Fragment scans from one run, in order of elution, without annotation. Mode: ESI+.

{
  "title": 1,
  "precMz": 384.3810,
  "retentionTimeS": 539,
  "mz": [384.378, 366.378, 164.145, 307.248, 97.100, 367.184, 153.071, 101.056, 331.331, 341.298, 367.262, 382.377, 327.084, 356.366],
  "intensity": [100, 12, 10, 9, 7, 7, 6, 6, 6, 6, 6, 6, 6, 5]
}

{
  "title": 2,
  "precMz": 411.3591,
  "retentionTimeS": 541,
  "mz": [411.355, 107.057, 395.337, 349.073, 187.097, 242.191, 121.099, 353.195, 409.321, 277.202, 255.154, 352.314],
  "intensity": [100, 24, 23, 23, 21, 20, 16, 12, 12, 8, 6, 6]
}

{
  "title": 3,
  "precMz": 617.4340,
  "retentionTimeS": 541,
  "mz": [617.429, 615.448, 615.392, 615.482, 216.141, 334.173, 267.154, 199.170, 229.101, 173.129, 596.487, 225.178, 164.151, 331.198],
  "intensity": [100, 28, 22, 18, 14, 14, 13, 13, 12, 12, 11, 11, 10, 10]
}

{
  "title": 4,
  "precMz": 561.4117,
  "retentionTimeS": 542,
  "mz": [561.410, 559.418, 559.454, 224.160, 133.100, 345.012, 262.227, 426.364, 278.151, 250.270, 239.147, 323.133, 278.200, 544.477],
  "intensity": [100, 34, 28, 23, 18, 17, 16, 16, 16, 15, 15, 15, 15, 14]
}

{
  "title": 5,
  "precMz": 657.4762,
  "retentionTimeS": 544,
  "mz": [411.360, 657.467, 401.231, 412.362, 655.527, 411.297, 655.419, 654.573, 275.156, 211.145, 411.265, 637.477, 402.225, 191.180],
  "intensity": [100, 45, 45, 20, 17, 15, 14, 13, 11, 9, 9, 8, 8, 7]
}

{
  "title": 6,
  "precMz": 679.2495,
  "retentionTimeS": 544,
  "mz": [365.134, 366.128, 677.479, 338.111, 337.096, 676.516, 199.170, 676.477, 677.383, 283.158, 254.004, 325.281, 223.150, 365.077],
  "intensity": [100, 35, 30, 28, 28, 21, 16, 15, 13, 12, 11, 11, 11, 11]
}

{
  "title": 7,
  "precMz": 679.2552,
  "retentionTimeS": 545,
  "mz": [365.132, 337.103, 366.143, 676.475, 267.127, 677.528, 365.064, 401.232, 422.270, 677.464, 205.177, 366.110, 303.257, 97.083],
  "intensity": [100, 62, 23, 17, 15, 12, 11, 10, 10, 10, 10, 10, 9, 9]
}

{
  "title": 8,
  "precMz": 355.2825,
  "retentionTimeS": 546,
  "mz": [355.279, 263.071, 240.113, 155.105, 279.191, 338.317, 353.192, 228.230, 351.418, 353.260, 197.795],
  "intensity": [100, 12, 11, 10, 8, 8, 8, 7, 6, 4, 3]
}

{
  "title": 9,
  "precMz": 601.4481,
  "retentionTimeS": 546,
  "mz": [601.442, 317.176, 318.184, 599.434, 319.182, 284.277, 317.115, 345.208, 317.066, 407.314, 425.365, 599.478, 205.200, 598.460],
  "intensity": [100, 80, 15, 11, 9, 8, 8, 7, 7, 7, 7, 7, 7, 6]
}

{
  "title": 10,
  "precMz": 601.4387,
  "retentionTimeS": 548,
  "mz": [601.439, 317.172, 411.364, 318.176, 599.435, 413.363, 412.361, 599.488, 113.101, 169.132, 319.216, 321.179, 201.162, 598.882],
  "intensity": [100, 68, 18, 14, 13, 10, 6, 6, 4, 4, 4, 4, 4, 4]
}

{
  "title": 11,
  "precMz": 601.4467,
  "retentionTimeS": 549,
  "mz": [411.362, 412.362, 317.171, 601.439, 413.355, 318.157, 411.277, 319.188, 413.383, 365.133, 397.343, 599.384, 315.162, 599.486],
  "intensity": [100, 33, 28, 25, 5, 4, 4, 4, 4, 3, 3, 3, 2, 2]
}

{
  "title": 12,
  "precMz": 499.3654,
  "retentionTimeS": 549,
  "mz": [216.107, 497.369, 109.102, 187.091, 496.374, 480.423, 479.419, 496.400, 394.317, 488.109, 497.699, 497.425],
  "intensity": [100, 80, 75, 62, 53, 41, 39, 38, 35, 31, 16, 15]
}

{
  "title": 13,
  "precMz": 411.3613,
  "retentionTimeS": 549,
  "mz": [411.356, 409.376, 157.112, 108.053, 183.098, 175.104, 148.077, 386.038, 204.166, 315.338, 409.212, 110.106, 232.179, 335.332],
  "intensity": [100, 10, 7, 6, 6, 6, 6, 6, 6, 5, 5, 5, 5, 4]
}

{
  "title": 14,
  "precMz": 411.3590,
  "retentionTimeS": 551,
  "mz": [411.362, 163.149, 227.147, 84.081, 177.127, 121.097, 409.321, 135.085, 79.053, 303.174, 157.091, 275.263, 409.380, 182.194],
  "intensity": [100, 24, 13, 12, 12, 12, 12, 12, 11, 10, 10, 9, 9, 9]
}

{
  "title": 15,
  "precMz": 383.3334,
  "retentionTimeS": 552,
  "mz": [383.331, 325.291, 248.238, 247.243, 279.239, 253.166, 247.182, 159.104, 109.069, 177.118, 171.110, 229.195, 289.175, 381.244],
  "intensity": [100, 8, 8, 7, 6, 6, 6, 5, 5, 5, 5, 5, 5, 5]
}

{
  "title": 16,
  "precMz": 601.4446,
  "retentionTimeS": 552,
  "mz": [317.169, 601.445, 411.363, 318.176, 319.185, 412.375, 345.208, 599.446, 599.377, 320.206, 412.339, 315.163, 598.437, 280.246],
  "intensity": [100, 87, 23, 18, 12, 7, 6, 5, 4, 4, 4, 3, 2, 2]
}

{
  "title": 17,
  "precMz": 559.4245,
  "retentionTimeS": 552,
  "mz": [275.161, 559.431, 276.164, 276.083, 557.346, 175.064, 83.060, 275.112, 175.149, 516.398, 340.153, 540.284, 279.207, 275.274],
  "intensity": [100, 69, 36, 12, 11, 9, 9, 9, 8, 7, 7, 7, 6, 6]
}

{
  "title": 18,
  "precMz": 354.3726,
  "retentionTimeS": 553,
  "mz": [354.369, 158.155, 311.372, 88.078, 137.055, 267.077, 293.164, 279.232, 227.098],
  "intensity": [100, 12, 12, 11, 10, 10, 10, 8, 5]
}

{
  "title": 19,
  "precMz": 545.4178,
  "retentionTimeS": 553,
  "mz": [545.414, 233.111, 263.174, 265.171, 261.150, 286.271, 543.384, 273.130, 503.412, 531.489, 261.131, 183.081, 291.188, 155.087],
  "intensity": [100, 32, 11, 8, 8, 8, 7, 7, 7, 7, 6, 6, 6, 5]
}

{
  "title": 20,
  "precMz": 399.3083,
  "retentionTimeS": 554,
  "mz": [399.311, 381.347, 179.190, 213.162, 379.301, 397.376, 355.223, 179.164, 397.300],
  "intensity": [100, 20, 13, 11, 11, 10, 9, 8, 7]
}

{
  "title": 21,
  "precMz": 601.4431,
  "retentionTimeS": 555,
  "mz": [319.184, 317.172, 601.448, 411.351, 412.376, 599.479, 318.184, 319.029, 307.166, 576.336, 125.064, 413.386, 411.285, 545.392],
  "intensity": [100, 40, 37, 27, 25, 21, 18, 16, 11, 10, 10, 10, 10, 9]
}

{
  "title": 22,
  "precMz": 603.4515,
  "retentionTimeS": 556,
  "mz": [319.190, 603.443, 320.185, 601.441, 317.178, 317.150, 301.187, 107.090, 600.472, 365.123, 275.192, 269.175, 545.382, 293.158],
  "intensity": [100, 65, 35, 34, 9, 9, 9, 9, 9, 8, 8, 8, 8, 7]
}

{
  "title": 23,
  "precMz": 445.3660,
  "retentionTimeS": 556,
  "mz": [443.337, 89.059, 430.299, 206.169, 161.083, 313.209, 271.158, 443.386, 426.342, 315.090, 443.424, 185.116, 429.374, 443.303],
  "intensity": [100, 26, 25, 22, 20, 20, 19, 17, 16, 16, 15, 15, 12, 12]
}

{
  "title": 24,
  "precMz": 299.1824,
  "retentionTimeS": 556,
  "mz": [91.056, 121.104, 233.208, 297.123],
  "intensity": [100, 84, 59, 56]
}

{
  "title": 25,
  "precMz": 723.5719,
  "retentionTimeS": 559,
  "mz": [723.569, 721.546, 720.527, 147.124, 721.350, 263.244, 580.504, 377.209, 411.369, 262.253, 327.073, 248.050, 162.126, 470.295],
  "intensity": [100, 26, 12, 6, 6, 5, 5, 5, 5, 5, 5, 5, 5, 5]
}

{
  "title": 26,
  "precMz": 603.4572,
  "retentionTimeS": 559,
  "mz": [319.190, 603.461, 601.441, 320.187, 600.424, 291.161, 281.138, 317.171, 101.079, 411.346, 317.134, 601.508, 166.168, 159.059],
  "intensity": [100, 62, 44, 26, 20, 19, 17, 17, 17, 16, 14, 14, 14, 12]
}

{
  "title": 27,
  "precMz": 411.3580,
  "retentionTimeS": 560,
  "mz": [409.359, 409.330, 245.228, 310.274, 255.200, 409.083, 353.143, 409.294, 409.393, 395.375, 273.247, 392.243, 145.101, 157.101],
  "intensity": [100, 94, 41, 39, 36, 36, 33, 31, 31, 30, 29, 29, 28, 25]
}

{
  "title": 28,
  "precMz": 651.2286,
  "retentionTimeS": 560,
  "mz": [337.104, 338.107, 649.533, 339.107, 423.357, 336.730, 649.472, 295.180, 648.575, 260.224, 229.116, 311.224, 338.054, 369.270],
  "intensity": [100, 19, 19, 13, 11, 8, 7, 7, 6, 6, 5, 5, 5, 5]
}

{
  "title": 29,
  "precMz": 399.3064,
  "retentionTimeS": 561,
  "mz": [337.109, 356.124, 397.274, 231.221, 397.316, 397.357, 397.415, 343.120, 299.157],
  "intensity": [100, 100, 100, 93, 88, 86, 67, 57, 45]
}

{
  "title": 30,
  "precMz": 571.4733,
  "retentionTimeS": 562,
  "mz": [411.362, 412.372, 261.146, 411.312, 553.445, 163.076, 290.212, 513.379, 569.344, 177.068, 273.162, 169.124, 291.208, 301.211],
  "intensity": [100, 21, 20, 16, 14, 11, 11, 11, 11, 10, 10, 9, 9, 9]
}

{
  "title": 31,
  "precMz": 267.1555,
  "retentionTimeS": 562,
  "mz": [267.153, 207.154],
  "intensity": [100, 14]
}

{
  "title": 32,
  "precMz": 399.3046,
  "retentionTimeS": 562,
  "mz": [399.310, 397.343, 397.305, 287.226, 299.163, 261.247, 263.966, 177.133, 109.101, 382.402],
  "intensity": [100, 22, 21, 13, 11, 10, 9, 8, 7, 5]
}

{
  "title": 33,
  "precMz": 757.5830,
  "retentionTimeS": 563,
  "mz": [757.583, 755.565, 754.635, 411.369, 411.342, 235.148, 754.585, 391.258, 753.557, 401.178, 227.175, 445.236, 661.438, 227.124],
  "intensity": [100, 19, 10, 9, 8, 6, 6, 6, 5, 5, 5, 5, 5, 5]
}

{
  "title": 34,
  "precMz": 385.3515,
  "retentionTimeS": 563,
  "mz": [383.318, 110.068, 227.179, 297.278, 123.112, 327.056, 383.235, 109.071, 368.336, 255.198, 173.116, 338.330, 159.116, 367.353],
  "intensity": [100, 60, 43, 42, 38, 38, 38, 32, 30, 28, 28, 28, 24, 18]
}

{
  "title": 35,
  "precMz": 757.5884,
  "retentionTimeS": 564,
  "mz": [757.586, 755.529, 754.532, 755.472, 755.580, 754.605, 753.595, 295.236, 755.636, 283.161, 337.085, 239.122, 481.340, 339.173],
  "intensity": [100, 10, 9, 7, 7, 6, 6, 5, 5, 5, 4, 4, 4, 4]
}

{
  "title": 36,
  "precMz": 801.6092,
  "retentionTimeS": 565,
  "mz": [801.616, 798.614, 799.596, 417.259, 799.530, 232.152, 317.178, 228.203, 519.339, 517.223, 591.453, 161.099, 184.051, 395.340],
  "intensity": [100, 15, 12, 7, 6, 5, 5, 5, 5, 5, 5, 5, 4, 4]
}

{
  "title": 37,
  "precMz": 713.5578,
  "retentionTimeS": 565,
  "mz": [713.551, 711.571, 175.131, 373.228, 349.253, 711.531, 448.299, 142.085, 407.247, 710.518, 711.473, 243.174, 662.448, 709.589],
  "intensity": [100, 16, 11, 7, 5, 5, 5, 5, 5, 4, 4, 4, 4, 4]
}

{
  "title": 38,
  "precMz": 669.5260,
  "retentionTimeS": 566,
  "mz": [669.528, 307.266, 383.215, 667.513, 387.250, 227.188, 157.112, 209.120, 401.222, 118.089, 295.063, 164.114, 389.240, 485.278],
  "intensity": [100, 11, 10, 9, 9, 8, 7, 7, 7, 6, 6, 6, 6, 6]
}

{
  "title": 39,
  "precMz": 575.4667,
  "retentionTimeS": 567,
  "mz": [319.226, 573.499, 573.421, 279.233, 321.240, 289.304, 319.180, 241.163, 163.130, 320.142, 237.119, 573.460, 338.109, 366.100],
  "intensity": [100, 68, 66, 63, 61, 59, 58, 55, 54, 52, 49, 46, 41, 40]
}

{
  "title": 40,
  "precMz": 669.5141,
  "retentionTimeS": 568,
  "mz": [669.522, 667.533, 667.483, 383.227, 255.112, 387.243, 123.123, 175.134, 470.364, 325.119, 667.408, 401.212, 389.311, 654.524],
  "intensity": [100, 6, 5, 4, 4, 4, 4, 4, 4, 4, 4, 3, 3, 3]
}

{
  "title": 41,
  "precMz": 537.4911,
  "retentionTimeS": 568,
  "mz": [537.491, 263.233, 518.506, 97.097, 148.122, 503.444, 535.461, 165.131, 263.260, 133.102, 124.127, 535.390, 239.225, 110.106],
  "intensity": [100, 10, 9, 9, 7, 6, 6, 6, 6, 6, 5, 5, 5, 5]
}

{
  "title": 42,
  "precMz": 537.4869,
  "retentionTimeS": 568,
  "mz": [537.481, 161.132, 535.408, 97.101, 264.266, 82.075, 252.201, 179.146, 426.800, 262.257, 518.488, 143.089, 111.112, 181.161],
  "intensity": [100, 7, 6, 5, 5, 4, 3, 3, 3, 3, 3, 3, 3, 3]
}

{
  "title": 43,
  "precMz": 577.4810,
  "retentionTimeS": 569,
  "mz": [577.475, 575.464, 321.228, 240.166, 574.447, 262.124, 151.167, 190.099, 411.332, 319.225, 320.231, 337.093, 310.210, 262.228],
  "intensity": [100, 59, 11, 11, 11, 9, 8, 8, 8, 7, 7, 7, 7, 7]
}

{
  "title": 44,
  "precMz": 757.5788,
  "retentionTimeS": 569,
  "mz": [757.578, 755.512, 754.570, 754.625, 755.622, 755.580, 273.134, 153.163, 411.346, 753.590, 411.370, 289.271, 467.261, 178.144],
  "intensity": [100, 17, 14, 12, 10, 9, 8, 7, 7, 7, 7, 7, 6, 6]
}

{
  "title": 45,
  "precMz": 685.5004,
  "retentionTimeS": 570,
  "mz": [401.229, 683.501, 682.566, 682.519, 683.561, 460.012, 401.187, 327.203, 170.151, 81.030, 237.213, 407.318, 217.116, 373.219],
  "intensity": [100, 64, 35, 31, 27, 26, 22, 20, 20, 19, 19, 18, 17, 17]
}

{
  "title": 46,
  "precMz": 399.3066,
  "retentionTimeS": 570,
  "mz": [145.106, 397.340, 107.084, 303.125, 252.110, 201.129, 397.377, 157.017, 221.230, 397.278, 217.199, 337.100],
  "intensity": [100, 99, 88, 59, 54, 52, 52, 45, 41, 41, 39, 21]
}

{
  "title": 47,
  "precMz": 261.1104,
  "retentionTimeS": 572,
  "mz": [261.111, 148.091, 199.816],
  "intensity": [100, 22, 9]
}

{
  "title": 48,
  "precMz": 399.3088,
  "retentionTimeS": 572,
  "mz": [397.348, 299.121, 341.328, 299.160, 383.352, 379.224],
  "intensity": [100, 63, 59, 56, 47, 18]
}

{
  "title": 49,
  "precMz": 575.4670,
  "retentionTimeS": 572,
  "mz": [575.461, 573.439, 365.137, 417.326, 137.087, 243.190, 319.230, 133.061, 414.389, 321.234, 268.202, 413.384, 176.104, 339.113],
  "intensity": [100, 44, 18, 17, 16, 15, 14, 14, 14, 13, 12, 12, 12, 11]
}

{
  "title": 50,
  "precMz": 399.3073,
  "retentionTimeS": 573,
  "mz": [399.308, 383.333, 397.339, 360.319, 310.248, 311.277, 397.234, 397.410],
  "intensity": [100, 12, 8, 8, 7, 7, 6, 6]
}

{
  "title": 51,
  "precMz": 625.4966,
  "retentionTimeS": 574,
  "mz": [625.503, 623.494, 117.088, 623.468, 317.174, 295.189, 315.295, 346.219, 347.260, 622.516, 323.290, 109.071, 220.208, 171.120],
  "intensity": [100, 5, 5, 5, 5, 4, 4, 4, 4, 4, 3, 3, 3, 3]
}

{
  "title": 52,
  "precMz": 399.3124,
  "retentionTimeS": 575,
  "mz": [399.310, 381.357, 201.167, 131.090, 216.088, 397.354, 107.079, 189.102, 397.401, 338.116, 397.320, 207.153, 203.176],
  "intensity": [100, 27, 24, 23, 22, 20, 20, 19, 17, 15, 15, 13, 12]
}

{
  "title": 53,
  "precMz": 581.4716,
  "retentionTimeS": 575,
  "mz": [581.465, 299.263, 281.246, 578.462, 299.148, 263.218, 579.469, 283.244, 301.258, 245.218, 563.502, 167.139, 297.243, 579.429],
  "intensity": [100, 24, 24, 15, 14, 12, 12, 11, 10, 10, 9, 9, 9, 9]
}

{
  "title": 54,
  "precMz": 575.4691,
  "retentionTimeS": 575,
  "mz": [575.463, 319.227, 227.191, 291.186, 279.233, 265.140, 319.199, 261.056, 261.194, 83.085, 99.044, 279.174, 275.155, 243.188],
  "intensity": [100, 20, 12, 8, 8, 7, 7, 6, 6, 6, 6, 6, 5, 5]
}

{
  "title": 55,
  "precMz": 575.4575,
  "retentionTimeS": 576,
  "mz": [575.465, 573.440, 291.184, 264.161, 293.204, 227.204, 263.158, 107.083, 569.130, 319.179, 221.021, 267.220, 436.734, 560.593],
  "intensity": [100, 41, 39, 30, 29, 26, 26, 24, 23, 22, 21, 20, 20, 20]
}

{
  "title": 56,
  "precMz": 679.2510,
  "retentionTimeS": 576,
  "mz": [365.131, 337.104, 677.539, 366.133, 338.106, 366.101, 287.236, 337.034, 196.089, 338.057, 380.225, 243.927, 255.108, 365.075],
  "intensity": [100, 58, 43, 38, 20, 20, 13, 12, 11, 11, 10, 10, 10, 9]
}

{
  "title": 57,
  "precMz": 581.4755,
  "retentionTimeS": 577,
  "mz": [581.470, 411.356, 189.118, 396.357, 159.121, 579.560, 283.269, 415.400, 268.163, 91.052, 242.208, 299.253, 565.558, 395.365],
  "intensity": [100, 19, 7, 6, 6, 6, 5, 5, 5, 5, 5, 4, 4, 4]
}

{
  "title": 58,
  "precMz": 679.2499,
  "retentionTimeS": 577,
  "mz": [365.135, 337.103, 366.141, 677.528, 337.072, 338.084, 338.116, 677.462, 375.212, 336.177, 109.062, 378.228, 497.392, 93.069],
  "intensity": [100, 43, 37, 20, 17, 11, 11, 10, 9, 8, 7, 7, 7, 7]
}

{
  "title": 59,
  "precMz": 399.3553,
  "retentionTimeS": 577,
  "mz": [399.360, 215.173, 397.318, 288.242, 201.167, 227.169, 299.167, 303.305, 397.359, 124.057, 204.161, 245.197, 227.133, 123.072],
  "intensity": [100, 17, 16, 14, 13, 13, 12, 12, 11, 11, 10, 10, 9, 9]
}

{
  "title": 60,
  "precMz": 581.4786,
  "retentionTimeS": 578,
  "mz": [581.472, 411.373, 579.353, 562.482, 134.109, 189.118, 353.128, 156.063, 397.365, 413.370, 327.055, 230.119, 383.343, 395.359],
  "intensity": [100, 9, 6, 4, 4, 4, 4, 4, 4, 4, 4, 3, 3, 3]
}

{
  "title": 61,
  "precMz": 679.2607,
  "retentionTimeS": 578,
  "mz": [365.133, 337.104, 677.541, 366.139, 338.106, 677.416, 337.031, 235.998, 227.207, 215.130, 366.076, 408.239, 281.096, 191.187],
  "intensity": [100, 52, 23, 15, 12, 10, 7, 7, 7, 6, 6, 6, 6, 5]
}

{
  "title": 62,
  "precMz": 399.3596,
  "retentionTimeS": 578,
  "mz": [209.141, 260.241, 286.263, 397.241, 397.339, 243.200, 191.153, 397.272, 269.224],
  "intensity": [100, 94, 84, 76, 74, 69, 65, 65, 63]
}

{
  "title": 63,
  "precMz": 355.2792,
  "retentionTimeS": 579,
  "mz": [355.283, 167.141, 163.148],
  "intensity": [100, 17, 10]
}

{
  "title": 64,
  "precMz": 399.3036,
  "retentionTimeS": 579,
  "mz": [399.299, 397.309, 81.070, 374.170, 337.132],
  "intensity": [100, 7, 6, 5, 4]
}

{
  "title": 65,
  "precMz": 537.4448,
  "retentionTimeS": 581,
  "mz": [537.449, 226.142, 394.411, 172.859, 180.149, 282.294, 257.212, 199.892, 495.257, 225.140, 368.293, 427.792, 535.327, 216.135],
  "intensity": [100, 8, 7, 6, 6, 6, 6, 5, 5, 5, 5, 4, 4, 4]
}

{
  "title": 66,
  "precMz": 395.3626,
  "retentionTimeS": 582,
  "mz": [395.366, 133.099, 255.224, 199.149, 199.001, 377.259, 301.286, 147.095, 113.136, 176.979, 171.117, 303.285, 93.062, 337.076],
  "intensity": [100, 38, 32, 28, 26, 25, 24, 24, 23, 23, 22, 21, 19, 19]
}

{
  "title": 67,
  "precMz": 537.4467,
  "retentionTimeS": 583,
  "mz": [537.453, 489.822, 535.450, 457.396, 229.148, 306.176, 534.516, 164.053, 266.223, 499.396, 337.810, 535.407, 490.906, 530.830],
  "intensity": [100, 11, 9, 6, 5, 5, 5, 4, 4, 4, 4, 4, 4, 3]
}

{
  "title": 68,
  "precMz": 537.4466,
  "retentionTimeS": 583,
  "mz": [537.452, 95.087, 262.246, 290.246, 327.188, 264.283, 534.834, 535.345, 520.516, 521.513, 497.377, 408.790, 401.416, 533.034],
  "intensity": [100, 7, 6, 6, 5, 5, 4, 4, 4, 4, 3, 3, 3, 2]
}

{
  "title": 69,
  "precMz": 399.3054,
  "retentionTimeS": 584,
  "mz": [399.301, 338.075, 397.349, 148.121, 213.020, 175.120, 175.047, 397.320, 341.187],
  "intensity": [100, 24, 23, 21, 21, 20, 19, 11, 11]
}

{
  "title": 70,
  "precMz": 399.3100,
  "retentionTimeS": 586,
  "mz": [399.305, 397.358, 339.117, 397.113, 121.102, 378.864, 357.197, 397.297],
  "intensity": [100, 19, 8, 8, 8, 8, 6, 6]
}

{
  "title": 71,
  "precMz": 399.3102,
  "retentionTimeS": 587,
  "mz": [399.312, 374.197, 187.047, 303.085, 148.006, 179.176],
  "intensity": [100, 13, 10, 8, 5, 4]
}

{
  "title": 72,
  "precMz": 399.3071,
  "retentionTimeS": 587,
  "mz": [399.310, 163.159, 195.076, 202.944, 186.009, 315.245, 187.143, 357.158, 337.079, 163.068, 343.043, 339.139, 397.370, 397.306],
  "intensity": [100, 18, 14, 14, 14, 14, 14, 12, 12, 10, 10, 10, 9, 8]
}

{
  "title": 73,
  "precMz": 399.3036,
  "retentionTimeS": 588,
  "mz": [399.302, 397.366, 397.287, 397.443, 380.357],
  "intensity": [100, 16, 13, 13, 11]
}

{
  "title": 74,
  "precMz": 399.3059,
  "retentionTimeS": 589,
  "mz": [399.305, 172.942, 340.347, 133.079, 397.074, 397.382, 321.340, 273.126, 166.200],
  "intensity": [100, 16, 15, 15, 15, 14, 12, 11, 6]
}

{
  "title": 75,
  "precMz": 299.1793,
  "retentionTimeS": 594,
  "mz": [253.167, 184.983, 184.885, 184.869, 234.980],
  "intensity": [100, 87, 79, 74, 57]
}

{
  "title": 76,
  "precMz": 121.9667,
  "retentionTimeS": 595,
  "mz": [121.966, 103.955],
  "intensity": [100, 10]
}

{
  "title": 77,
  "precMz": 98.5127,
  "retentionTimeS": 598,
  "mz": [98.515, 97.010, 87.002, 89.506],
  "intensity": [100, 33, 13, 12]
}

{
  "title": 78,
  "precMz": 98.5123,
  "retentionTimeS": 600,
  "mz": [86.005, 96.009, 87.998, 87.006],
  "intensity": [100, 90, 74, 67]
}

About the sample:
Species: Homo sapiens
Acquired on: maXis
Clinical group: deceased
Treatment: decomposition of donor body outdoors
Method: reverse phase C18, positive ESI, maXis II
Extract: 80% methanol
Material: skin swab
Study: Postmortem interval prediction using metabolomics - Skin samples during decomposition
